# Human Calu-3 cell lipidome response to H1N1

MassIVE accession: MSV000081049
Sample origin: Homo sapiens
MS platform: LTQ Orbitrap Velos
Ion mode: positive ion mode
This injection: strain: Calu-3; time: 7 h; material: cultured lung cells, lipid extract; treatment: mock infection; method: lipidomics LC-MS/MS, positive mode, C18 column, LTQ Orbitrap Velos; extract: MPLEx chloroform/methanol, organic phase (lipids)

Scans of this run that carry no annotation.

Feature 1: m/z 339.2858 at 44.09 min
93.0688 (8)
95.0845 (29)
97.1001 (25)
107.0843 (9)
109.0999 (19)
111.1155 (11)
121.0997 (25)
123.1153 (8)
135.1151 (23)
149.1305 (13)
163.1459 (6)
247.2391 (7)
265.2490 (7)
339.2851 (100)

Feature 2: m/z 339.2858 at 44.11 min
121.1055 (8)
135.1438 (11)
139.1196 (8)
149.1791 (11)
153.1857 (7)
191.1973 (6)
235.1671 (9)
247.2489 (35)
261.2615 (10)
265.2488 (74)
267.3172 (15)
283.2520 (12)
303.3094 (19)
321.2791 (100)

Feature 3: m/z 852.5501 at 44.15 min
286.8730 (11)
416.1902 (13)
634.4669 (54)
666.9139 (12)
667.5305 (27)
754.7112 (18)
764.5752 (22)
765.5077 (43)
792.5908 (33)
793.7109 (100)
794.5266 (11)
811.5955 (9)
834.6635 (53)
835.4714 (20)

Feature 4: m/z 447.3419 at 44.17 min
141.1357 (64)
148.9959 (20)
166.9483 (16)
211.1878 (17)
289.1938 (70)
293.1820 (8)
307.2306 (100)
308.0775 (8)
387.2418 (9)
391.1549 (20)
411.2057 (10)
429.3310 (41)
430.5002 (10)
431.2480 (19)

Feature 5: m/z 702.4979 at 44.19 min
184.0444 (100)
219.2018 (2)
220.1382 (4)
260.2104 (2)
306.1467 (7)
346.0774 (3)
364.3689 (10)
484.2259 (31)
503.3412 (5)
524.2604 (11)
643.6254 (3)
646.3511 (2)
684.6510 (4)
685.6826 (6)

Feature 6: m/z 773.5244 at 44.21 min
184.0460 (100)
185.0401 (23)
463.2393 (12)
474.5089 (9)
646.4352 (8)
649.4611 (24)
658.1984 (9)
668.3368 (8)
683.4374 (10)
685.5647 (15)
713.5345 (8)
714.4095 (53)
746.2030 (9)
755.6034 (59)

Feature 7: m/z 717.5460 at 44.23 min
179.1352 (4)
184.0040 (100)
194.9543 (4)
217.1186 (22)
219.1207 (16)
341.1567 (4)
482.3080 (27)
484.2673 (4)
522.3591 (13)
523.5646 (5)
644.3701 (16)
699.5308 (31)
700.3878 (13)
717.5424 (18)

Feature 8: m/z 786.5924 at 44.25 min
183.9598 (100)
184.9485 (3)
350.1048 (4)
496.3683 (4)
520.5123 (3)
522.3203 (6)
568.4789 (8)
601.6251 (10)
645.6229 (10)
650.6221 (3)
726.4625 (5)
730.4771 (3)
743.1996 (8)
768.5824 (44)

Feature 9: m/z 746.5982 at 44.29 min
184.0449 (100)
185.0797 (3)
339.3708 (1)
364.2415 (9)
383.2764 (3)
547.4111 (3)
561.5885 (3)
605.6522 (11)
668.5095 (1)
687.4033 (11)
702.4205 (1)
703.5494 (3)
728.5717 (13)
729.6167 (6)

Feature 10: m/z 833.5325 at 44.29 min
146.9794 (6)
152.1051 (13)
170.1153 (6)
184.0708 (100)
185.0746 (9)
252.1922 (11)
283.0149 (27)
284.0190 (8)
285.0203 (9)
551.4893 (4)
650.5101 (31)
746.4691 (14)
759.4063 (10)
774.5001 (11)

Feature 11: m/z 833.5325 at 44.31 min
184.0856 (7)
252.2054 (8)
283.0636 (6)
355.1685 (8)
479.2086 (7)
564.6492 (19)
573.6251 (6)
577.4773 (14)
746.6160 (33)
759.5076 (19)
773.6976 (6)
774.5812 (100)
815.5156 (11)
816.3555 (7)

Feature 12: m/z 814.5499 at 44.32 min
124.9979 (2)
147.1147 (4)
184.0708 (100)
185.0744 (4)
207.9952 (9)
219.1712 (59)
231.1706 (2)
249.1826 (2)
276.1302 (3)
294.1401 (3)
325.2133 (3)
378.1974 (38)
596.3610 (31)
629.5423 (2)

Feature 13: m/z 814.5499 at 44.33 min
184.1052 (8)
219.1609 (9)
276.1243 (7)
294.2050 (6)
378.1642 (19)
423.4515 (10)
504.2586 (5)
512.5065 (5)
560.2671 (12)
596.3815 (100)
629.5676 (5)
730.3003 (6)
755.5167 (16)
796.5111 (11)

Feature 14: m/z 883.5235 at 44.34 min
184.0709 (100)
185.0742 (8)
245.2674 (5)
269.2200 (7)
283.0151 (47)
283.2401 (5)
284.0193 (10)
293.2206 (8)
311.2329 (18)
313.2698 (34)
367.2580 (31)
497.6864 (5)
623.4933 (36)
635.8001 (5)

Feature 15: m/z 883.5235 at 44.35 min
285.1526 (5)
313.3152 (7)
367.3860 (15)
527.2228 (13)
600.6958 (5)
622.7012 (5)
623.6189 (100)
625.7335 (5)
641.6198 (5)
796.5773 (9)
798.4673 (19)
824.6565 (5)
853.4647 (5)
865.6033 (12)

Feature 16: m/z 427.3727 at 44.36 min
95.0846 (8)
101.0585 (81)
109.0998 (7)
111.0427 (100)
121.0997 (3)
123.1157 (4)
129.0530 (40)
135.1156 (4)
137.1299 (3)
147.0623 (3)
149.1297 (3)
163.1461 (3)
177.1625 (3)
191.1757 (6)

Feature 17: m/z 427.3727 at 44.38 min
111.0957 (4)
128.9666 (14)
185.1151 (1)
219.1413 (1)
269.1809 (100)
287.1848 (28)
329.2165 (1)
367.3608 (3)
391.3118 (1)
409.3850 (23)
410.3876 (5)

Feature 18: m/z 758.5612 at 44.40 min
183.9855 (95)
280.9916 (23)
341.0125 (3)
429.1750 (12)
446.2618 (4)
503.0245 (15)
504.2614 (4)
573.5277 (20)
617.5322 (28)
697.6095 (8)
699.5292 (14)
723.6865 (4)
740.5975 (100)
741.4614 (7)

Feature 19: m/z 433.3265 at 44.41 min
98.9830 (100)
102.8752 (1)
149.0213 (26)
192.9528 (1)
208.9501 (15)
210.9470 (17)
212.9448 (2)
320.9182 (3)
372.7347 (1)
380.3330 (1)

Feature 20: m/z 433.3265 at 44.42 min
85.0698 (10)
99.1221 (7)
127.1234 (20)
141.0583 (26)
149.0099 (7)
208.8994 (7)
210.9836 (7)
275.0437 (57)
289.0683 (41)
293.0869 (7)
307.1882 (11)
318.9083 (15)
320.8874 (100)
322.8792 (80)

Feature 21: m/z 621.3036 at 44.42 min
159.0785 (4)
213.1606 (3)
215.1400 (8)
223.0487 (9)
243.1712 (3)
271.2020 (19)
279.1109 (13)
335.1725 (11)
377.0867 (3)
433.1484 (26)
453.1171 (10)
509.1779 (22)
565.2407 (3)
621.3016 (100)

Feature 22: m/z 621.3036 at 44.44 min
215.1250 (7)
241.2001 (10)
243.1177 (3)
271.2334 (14)
279.1447 (8)
335.1274 (18)
351.2673 (3)
377.1996 (3)
433.1201 (23)
453.2394 (7)
509.2525 (42)
565.2523 (100)
603.4672 (5)
604.4967 (2)

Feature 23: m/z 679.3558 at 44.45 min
128.1687 (4)
133.0847 (11)
177.1095 (5)
184.0708 (100)
185.0748 (14)
247.2033 (6)
291.2300 (6)
295.0530 (4)
307.2585 (19)
308.2661 (5)
309.2747 (47)
310.2760 (7)
462.6874 (5)
550.0863 (4)

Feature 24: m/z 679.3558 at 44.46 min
184.1270 (20)
295.1983 (7)
307.2283 (9)
435.4722 (7)
505.4352 (8)
507.5051 (10)
521.8637 (8)
584.8112 (14)
619.2998 (13)
621.4544 (8)
635.3184 (7)
636.5933 (8)
661.4640 (45)
662.4220 (100)

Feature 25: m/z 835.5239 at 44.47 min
96.9340 (3)
102.1035 (2)
146.9809 (5)
152.1047 (3)
156.8375 (3)
184.0707 (100)
185.0742 (15)
207.9936 (8)
289.3026 (3)
479.8936 (3)
514.8533 (3)
652.5926 (10)
748.4839 (70)
809.5059 (3)

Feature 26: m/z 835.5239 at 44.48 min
475.3258 (7)
479.1991 (10)
484.3547 (8)
497.2861 (13)
618.5477 (6)
650.5918 (7)
707.5413 (6)
747.4757 (6)
748.5526 (100)
750.5233 (7)
776.6140 (49)
791.6987 (7)
817.6985 (23)
835.5215 (53)

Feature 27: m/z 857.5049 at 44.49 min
95.0844 (5)
97.1000 (3)
109.0999 (3)
121.0996 (4)
123.1154 (2)
135.1149 (4)
184.0708 (22)
185.0739 (3)
203.0497 (6)
237.2181 (2)
265.0047 (7)
283.0151 (100)
441.2316 (2)
575.4954 (11)

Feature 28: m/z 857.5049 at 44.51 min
184.1231 (4)
265.0008 (3)
282.9543 (100)
283.7241 (2)
501.1699 (1)
575.5139 (54)
597.4763 (55)
615.6376 (8)
621.5443 (2)
770.5286 (3)
772.6379 (3)
797.5403 (2)
798.6438 (4)
839.5966 (4)

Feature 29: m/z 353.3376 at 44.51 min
95.0845 (31)
97.1002 (30)
109.0997 (57)
111.1150 (16)
116.9664 (35)
121.0997 (12)
123.1148 (34)
125.1308 (9)
135.1147 (11)
137.1304 (18)
156.1364 (14)
285.2752 (100)
330.9158 (14)
335.2830 (11)

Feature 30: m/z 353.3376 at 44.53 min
137.1199 (2)
149.1331 (2)
199.1065 (2)
201.2552 (2)
205.2175 (3)
267.2611 (3)
277.3015 (3)
279.3218 (3)
283.2581 (4)
285.2585 (100)
293.1574 (7)
317.3206 (5)
335.3391 (33)
336.2523 (4)

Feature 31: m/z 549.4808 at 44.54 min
95.0845 (43)
97.1001 (19)
109.0999 (33)
111.1155 (9)
121.0997 (23)
123.1154 (19)
135.1151 (21)
137.1307 (12)
149.1305 (10)
211.2025 (8)
219.2078 (8)
237.2181 (9)
265.2491 (7)
549.4804 (100)

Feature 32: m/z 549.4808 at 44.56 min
121.0875 (16)
123.1551 (15)
135.1786 (21)
211.1725 (31)
219.1788 (34)
237.2206 (60)
239.1699 (34)
265.1729 (60)
313.2832 (100)
321.3351 (32)
475.5507 (15)
531.3796 (76)
532.4675 (22)
540.6469 (23)

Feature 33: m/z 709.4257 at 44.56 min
121.0614 (4)
133.0837 (11)
146.9800 (12)
184.0709 (100)
185.0743 (19)
250.2523 (7)
262.2493 (44)
263.2541 (7)
526.4528 (22)
535.3813 (4)
575.0654 (4)
650.4382 (8)
651.4147 (4)
659.1920 (4)

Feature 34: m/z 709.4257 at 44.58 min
184.0486 (34)
262.3074 (13)
464.4467 (8)
482.3884 (100)
483.4787 (79)
528.5251 (17)
546.6101 (9)
611.7196 (29)
649.6396 (16)
650.4866 (47)
665.2695 (9)
690.8188 (30)
691.5150 (31)
692.5544 (30)

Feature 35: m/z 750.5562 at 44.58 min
100.1108 (7)
124.9980 (2)
146.9797 (5)
184.0708 (100)
185.0741 (5)
186.0752 (2)
545.4465 (2)
567.4304 (4)
691.4194 (1)
750.5536 (34)

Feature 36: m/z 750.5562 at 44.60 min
183.9975 (23)
185.0085 (1)
364.2701 (1)
478.3321 (34)
496.3386 (100)
497.1006 (1)
567.4756 (2)
595.3693 (2)
609.7571 (2)
665.3175 (2)
691.5442 (12)
731.6884 (2)
732.5302 (10)
733.4309 (1)

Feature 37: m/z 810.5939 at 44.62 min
184.0262 (38)
208.0479 (16)
408.3183 (5)
544.4220 (10)
603.6877 (21)
625.6684 (24)
627.5782 (23)
669.6171 (7)
723.6676 (18)
725.6399 (11)
750.5597 (13)
751.6377 (100)
792.6768 (85)
793.6700 (37)

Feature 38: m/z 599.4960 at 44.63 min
91.0533 (45)
93.0688 (43)
95.0844 (100)
97.1002 (20)
105.0686 (44)
107.0844 (24)
109.0999 (53)
117.0685 (14)
119.0841 (44)
121.0997 (44)
123.1155 (26)
133.0994 (31)
135.1152 (19)
313.2696 (46)

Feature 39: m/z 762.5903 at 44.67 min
184.0869 (21)
185.0743 (2)
325.2547 (1)
429.1955 (1)
577.5704 (24)
621.5105 (4)
677.4569 (1)
704.6238 (1)
706.5284 (2)
727.4138 (2)
744.5623 (100)
745.6281 (3)

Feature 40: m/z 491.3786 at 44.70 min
155.0313 (7)
329.1215 (7)
390.7863 (9)
419.4042 (9)
431.1832 (32)
433.3883 (19)
448.4067 (7)
449.2377 (13)
450.2178 (12)
455.7621 (9)
473.4611 (100)
474.4435 (16)
482.8631 (8)
489.2532 (7)

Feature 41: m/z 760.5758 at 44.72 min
184.0135 (100)
185.0527 (2)
281.0409 (3)
431.0678 (2)
478.4296 (2)
504.2972 (3)
505.2319 (4)
547.3916 (2)
575.6078 (5)
606.5994 (2)
619.6476 (19)
701.4901 (3)
742.5720 (26)
743.4724 (5)

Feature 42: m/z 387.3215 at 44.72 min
95.0844 (100)
97.1000 (47)
103.0531 (4)
105.0686 (49)
109.0999 (74)
111.1154 (25)
121.0632 (18)
123.1153 (43)
125.1308 (5)
137.1306 (17)
151.1460 (5)
249.2543 (6)
267.2646 (14)
369.3874 (6)

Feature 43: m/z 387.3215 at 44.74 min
95.0437 (3)
97.1005 (6)
105.0350 (11)
109.0144 (3)
111.0699 (4)
123.0065 (3)
137.0984 (3)
151.0448 (3)
179.1030 (2)
249.1981 (12)
265.2684 (2)
267.1894 (100)
267.8526 (3)
369.3071 (12)

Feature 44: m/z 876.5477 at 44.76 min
691.6895 (19)
693.6442 (8)
704.6775 (8)
745.5254 (8)
756.4305 (12)
771.5546 (12)
775.5673 (10)
791.3096 (17)
817.6692 (100)
818.6610 (20)
829.6436 (9)
840.8583 (12)
858.7078 (30)
859.6123 (18)

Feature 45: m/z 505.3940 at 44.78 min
323.1949 (8)
347.3413 (9)
421.3055 (15)
447.3336 (19)
459.4295 (11)
462.2775 (9)
470.4690 (15)
473.3042 (13)
476.3784 (9)
479.0774 (16)
487.5337 (100)
488.3727 (48)
495.9830 (19)
496.9143 (37)

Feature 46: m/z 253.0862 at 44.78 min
95.0847 (9)
108.9253 (68)
109.1001 (10)
116.9665 (54)
126.9355 (12)
132.9614 (20)
133.0992 (5)
150.9538 (17)
168.9818 (100)
193.0002 (15)
195.0335 (37)
196.1665 (8)
211.0282 (10)
229.9211 (18)

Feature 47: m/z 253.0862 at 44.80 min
59.0597 (39)
135.1717 (4)
151.1231 (3)
169.0541 (9)
175.0557 (13)
177.0198 (7)
193.1062 (44)
194.9991 (100)
207.2384 (14)
210.1379 (4)
210.9858 (87)
217.2669 (19)
235.1333 (79)
235.9759 (7)

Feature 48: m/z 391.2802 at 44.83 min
71.0819 (8)
113.0704 (25)
148.9855 (82)
167.0158 (24)
251.0594 (2)
257.1349 (1)
260.1243 (3)
261.0626 (28)
277.8556 (1)
279.0933 (100)
335.1405 (2)
373.2437 (7)
374.3382 (3)
382.7500 (2)

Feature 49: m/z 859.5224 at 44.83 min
184.0707 (100)
185.0741 (10)
262.2501 (4)
269.2228 (4)
283.0150 (73)
284.0188 (23)
285.0189 (11)
287.2338 (4)
298.1110 (4)
313.2694 (9)
575.4969 (4)
577.4985 (17)
599.4860 (8)
676.5167 (4)

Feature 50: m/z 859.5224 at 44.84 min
184.0652 (14)
283.0243 (42)
284.0458 (22)
503.2231 (9)
516.5759 (8)
517.4744 (8)
535.7123 (9)
576.5494 (15)
577.5499 (18)
598.7096 (15)
599.4896 (100)
674.5149 (9)
800.5347 (19)
841.5156 (12)

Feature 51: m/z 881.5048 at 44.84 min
95.0845 (1)
109.0998 (1)
119.0841 (1)
203.0498 (2)
203.1766 (2)
265.0048 (4)
283.0152 (100)
313.2696 (10)
415.2164 (2)
463.2157 (1)
599.4947 (11)
621.4773 (16)
639.4870 (2)
881.5007 (2)

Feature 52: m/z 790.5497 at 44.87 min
184.1281 (33)
466.3651 (14)
487.3405 (13)
605.7198 (100)
607.5489 (54)
649.4893 (30)
659.3472 (12)
681.2372 (16)
731.4944 (83)
747.7461 (22)
763.6693 (15)
772.5118 (85)
773.4833 (32)
782.4386 (12)

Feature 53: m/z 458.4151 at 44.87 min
95.0845 (2)
98.0954 (11)
109.1000 (1)
114.0901 (2)
116.1057 (6)
138.1260 (2)
156.1364 (29)
174.1467 (100)
192.1569 (2)
325.3063 (45)
440.4043 (2)
458.4149 (12)

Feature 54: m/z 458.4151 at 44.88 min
156.0950 (4)
174.0870 (55)
325.2737 (100)
326.2199 (4)
426.1838 (1)
440.3980 (11)
441.3011 (4)

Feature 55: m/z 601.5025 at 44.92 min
91.0531 (27)
95.0844 (57)
105.0687 (27)
109.0998 (29)
119.0840 (35)
120.0874 (17)
123.1152 (16)
133.0995 (23)
203.1768 (17)
204.1799 (17)
313.2698 (51)
314.2729 (100)
315.2758 (50)
601.5032 (67)

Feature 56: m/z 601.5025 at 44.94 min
159.0813 (4)
203.2133 (5)
204.2296 (3)
205.1052 (10)
270.2065 (14)
271.2278 (5)
289.1731 (3)
313.2357 (67)
314.2095 (100)
315.2210 (75)
344.3101 (4)
368.2157 (6)
574.6978 (3)
583.7648 (9)

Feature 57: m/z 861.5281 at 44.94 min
95.1050 (5)
159.1026 (6)
184.0708 (100)
185.0744 (12)
195.0880 (6)
283.0143 (9)
285.0199 (10)
405.9753 (7)
425.5164 (6)
505.1863 (9)
539.4871 (6)
550.2859 (7)
642.7884 (8)
861.5311 (10)

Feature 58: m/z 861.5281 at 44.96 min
313.3001 (9)
344.1808 (10)
475.2102 (8)
505.2331 (14)
523.3056 (24)
599.5201 (19)
600.5289 (39)
601.5952 (100)
712.6229 (8)
801.6689 (21)
802.6482 (8)
826.1658 (7)
843.4990 (23)
844.5237 (16)

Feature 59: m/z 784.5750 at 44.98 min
184.0742 (63)
436.2816 (4)
445.4118 (8)
446.3205 (7)
450.4851 (4)
459.2865 (5)
460.3942 (3)
522.2650 (3)
599.5701 (8)
643.4962 (10)
724.4846 (9)
725.5684 (52)
766.6987 (100)
767.5522 (13)

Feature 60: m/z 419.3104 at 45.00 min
95.0842 (5)
109.0999 (5)
117.0686 (6)
147.1147 (9)
149.0215 (100)
149.1232 (5)
228.7364 (4)
228.9982 (6)
231.0043 (8)
254.8484 (3)
270.0616 (3)
319.8972 (3)
365.3149 (3)
404.1004 (3)

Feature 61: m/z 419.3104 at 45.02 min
113.1088 (2)
127.0585 (39)
148.9574 (21)
229.1765 (2)
247.1872 (3)
261.0642 (4)
275.0711 (100)
293.1842 (23)
297.2151 (3)
303.3108 (4)
307.1230 (3)
383.3063 (2)
401.4481 (22)
402.2998 (6)

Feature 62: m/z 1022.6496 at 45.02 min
102.0317 (4)
177.1914 (4)
184.0698 (7)
211.0301 (4)
282.8344 (5)
286.9861 (100)
339.9059 (4)
518.6211 (5)
534.9717 (5)
837.2865 (6)
893.3586 (10)
903.4843 (64)

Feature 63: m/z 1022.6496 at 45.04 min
518.4867 (14)
568.4328 (3)
680.5719 (8)
693.2467 (3)
860.7764 (3)
903.5938 (50)
937.2147 (6)
946.7771 (3)
949.4756 (21)
986.8639 (3)
987.6740 (4)
1004.6498 (100)
1005.5598 (40)
1006.2499 (3)

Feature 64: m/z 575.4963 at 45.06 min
93.0688 (14)
95.0845 (58)
97.1001 (18)
107.0843 (12)
109.1000 (37)
111.1155 (10)
121.0997 (28)
123.1154 (24)
135.1151 (25)
137.1309 (12)
149.1306 (13)
237.2183 (11)
263.2337 (11)
575.4960 (100)

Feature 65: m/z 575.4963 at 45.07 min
135.0477 (19)
149.1685 (16)
219.2537 (24)
237.1572 (71)
239.2073 (68)
245.2401 (23)
247.2707 (23)
263.2079 (71)
265.2327 (87)
319.2559 (100)
321.3353 (22)
501.5476 (45)
519.6665 (16)
557.4930 (19)

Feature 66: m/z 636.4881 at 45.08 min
166.0353 (1)
184.0059 (100)
444.2046 (1)
476.9327 (2)
505.4361 (2)
525.2552 (2)
574.4830 (3)
581.3002 (32)
592.4417 (1)
606.3085 (1)
618.3707 (2)
619.4420 (2)

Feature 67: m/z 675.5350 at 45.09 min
184.0052 (100)
269.2867 (4)
311.1343 (2)
363.0675 (3)
399.3104 (4)
485.1979 (3)
541.3650 (2)
545.7139 (2)
587.2715 (3)
613.7827 (6)
616.2487 (3)
619.2987 (2)
657.5615 (20)
658.6353 (3)

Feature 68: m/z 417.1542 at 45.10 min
147.0183 (1)
147.1149 (11)
159.0782 (1)
161.1304 (1)
165.0291 (1)
189.1613 (2)
215.1400 (4)
223.0488 (4)
228.9994 (18)
271.2018 (1)
279.1108 (4)
305.0296 (4)
361.0920 (9)
417.1534 (100)

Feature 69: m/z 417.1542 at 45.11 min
147.1426 (5)
159.0075 (6)
187.0497 (3)
210.9551 (3)
215.1110 (19)
222.9927 (13)
228.9918 (13)
271.1433 (6)
279.0647 (55)
304.9682 (31)
335.1286 (80)
361.0692 (100)
399.3105 (13)
417.1562 (34)

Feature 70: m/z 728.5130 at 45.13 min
183.9405 (100)
424.4359 (3)
511.2659 (5)
540.4642 (3)
578.6725 (6)
630.3727 (3)
646.3136 (8)
650.7039 (5)
668.5443 (14)
669.7261 (17)
693.7051 (7)
709.7555 (18)
714.6266 (7)
719.0869 (5)

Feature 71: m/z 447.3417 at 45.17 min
85.0691 (14)
127.1156 (1)
141.0955 (66)
149.0534 (5)
167.0614 (7)
289.1080 (56)
293.2026 (1)
307.1549 (100)
429.4582 (2)

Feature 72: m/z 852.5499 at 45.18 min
184.0450 (9)
287.0303 (10)
416.2074 (10)
552.7384 (9)
634.3530 (22)
674.7887 (12)
711.7314 (19)
739.4869 (16)
765.7477 (16)
792.5513 (20)
793.7531 (100)
795.4258 (19)
816.5568 (10)
834.7323 (98)

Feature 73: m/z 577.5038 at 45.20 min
93.0688 (11)
95.0844 (75)
96.0877 (21)
97.1000 (22)
107.0843 (12)
109.0998 (52)
110.1033 (15)
121.0996 (26)
123.1153 (34)
124.1186 (11)
135.1150 (23)
136.1184 (11)
137.1305 (17)
577.5030 (100)

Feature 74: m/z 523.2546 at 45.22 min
107.0480 (49)
117.0685 (5)
121.0634 (4)
129.0683 (3)
131.0477 (8)
131.0840 (23)
133.0632 (4)
141.0681 (3)
144.0552 (6)
145.0629 (5)
147.0785 (3)
159.0188 (27)
159.0784 (100)
215.0802 (7)

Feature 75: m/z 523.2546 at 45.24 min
129.1230 (1)
131.0311 (7)
141.0414 (4)
144.1255 (2)
145.0355 (2)
159.0224 (100)
215.0518 (40)
253.1505 (35)
271.1422 (3)
385.3881 (1)
463.2456 (2)
465.3367 (3)
467.3126 (5)
505.2982 (18)

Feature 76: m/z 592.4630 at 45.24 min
104.1059 (100)
124.9983 (4)
184.0710 (19)
229.1769 (4)
313.2695 (1)
451.4083 (2)
592.4619 (41)

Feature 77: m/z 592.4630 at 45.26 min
229.2111 (8)
280.2255 (19)
313.3034 (5)
364.2923 (64)
451.5070 (100)
472.1976 (7)
515.4025 (15)
531.4854 (6)
532.5629 (4)
534.3948 (9)
535.5510 (4)
574.4099 (43)
575.3593 (30)
584.0021 (12)

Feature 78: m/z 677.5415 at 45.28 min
124.9983 (1)
184.0710 (100)
185.0745 (28)
186.0751 (12)

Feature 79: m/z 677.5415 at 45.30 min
184.0696 (100)
184.9821 (35)
186.0910 (11)
208.9707 (3)
450.5305 (2)
467.3636 (3)
493.9954 (3)
527.5086 (4)
540.2805 (3)
573.5037 (4)
618.5080 (3)
619.6227 (2)
657.8478 (2)
659.5963 (29)

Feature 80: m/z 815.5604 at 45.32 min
184.0623 (77)
333.3369 (15)
383.3239 (13)
447.5016 (21)
492.3680 (17)
510.6150 (13)
561.5184 (39)
687.5325 (35)
755.6624 (37)
756.9371 (19)
771.5575 (14)
797.5767 (100)
798.3628 (13)
807.1172 (49)

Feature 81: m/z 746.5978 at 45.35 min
184.0099 (100)
185.0226 (4)
364.3060 (17)
383.2557 (11)
513.4664 (3)
547.4905 (7)
605.6146 (11)
623.6334 (3)
658.3704 (3)
670.6838 (4)
687.4313 (11)
702.5758 (4)
728.6707 (15)
729.6000 (5)

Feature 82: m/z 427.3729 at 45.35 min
101.0587 (72)
111.0428 (100)
129.0532 (43)
137.1071 (2)
144.0416 (3)
170.9177 (2)
176.1378 (2)
234.1069 (2)
274.7031 (2)
315.1922 (19)
324.3232 (4)
369.2597 (2)
371.2533 (33)

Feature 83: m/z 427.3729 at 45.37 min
111.0744 (5)
128.9850 (15)
269.1955 (100)
281.2615 (2)
283.2456 (2)
287.1735 (27)
313.3551 (1)
367.2239 (3)
371.3098 (12)
381.3473 (1)
409.3804 (55)
410.4691 (2)

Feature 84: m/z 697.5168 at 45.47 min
95.0845 (1)
102.0903 (1)
121.0994 (1)
146.9797 (58)
236.2351 (1)
252.2281 (3)
264.2638 (1)
280.2592 (2)
474.4600 (12)
492.4733 (2)
514.4518 (100)
638.4429 (5)

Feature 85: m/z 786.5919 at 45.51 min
184.0403 (100)
241.2895 (3)
392.3410 (5)
395.3488 (3)
504.2982 (3)
522.4821 (3)
568.3969 (5)
601.5195 (7)
627.7610 (3)
645.6332 (18)
688.4857 (3)
727.5211 (14)
728.5219 (4)
768.5964 (51)

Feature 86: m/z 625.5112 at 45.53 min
91.0532 (44)
93.0688 (42)
95.0844 (81)
105.0686 (33)
107.0843 (34)
109.0999 (52)
119.0841 (53)
121.0997 (42)
131.0839 (31)
133.0994 (31)
135.1151 (33)
203.1766 (26)
339.2847 (100)
625.5101 (97)

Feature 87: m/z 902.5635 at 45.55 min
106.8900 (1)
129.8425 (1)
184.0705 (10)
187.0221 (1)
268.9743 (3)
286.9865 (100)
304.9955 (7)
478.5006 (2)
485.1975 (4)
625.2655 (2)
647.2390 (4)
674.4230 (1)
741.4203 (2)
890.1708 (2)

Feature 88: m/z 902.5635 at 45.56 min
286.9908 (100)
485.3336 (6)
599.6143 (4)
639.6649 (8)
647.3849 (10)
704.7976 (3)
796.8181 (3)
817.6066 (4)
843.6461 (4)
846.4087 (5)
867.6339 (3)
870.0522 (3)
884.8599 (8)
885.6449 (17)

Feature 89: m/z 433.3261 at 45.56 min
98.9830 (100)
100.9872 (1)
149.0212 (5)
208.9502 (27)
210.9470 (34)
212.9434 (4)
320.9149 (6)
322.9116 (5)

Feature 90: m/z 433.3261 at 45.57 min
99.1046 (3)
127.1567 (7)
141.1720 (8)
149.0524 (9)
208.8791 (11)
210.9508 (12)
275.1606 (14)
289.2374 (20)
318.9310 (17)
320.8900 (100)
322.0811 (4)
322.9160 (77)
323.9991 (5)
415.4349 (4)

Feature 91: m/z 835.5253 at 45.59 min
184.0880 (61)
476.4147 (7)
497.2269 (8)
524.3596 (9)
618.6258 (8)
651.6921 (28)
653.5052 (15)
749.6460 (15)
772.8527 (7)
777.6055 (48)
780.6683 (8)
818.6722 (100)
819.7061 (12)
827.3794 (10)
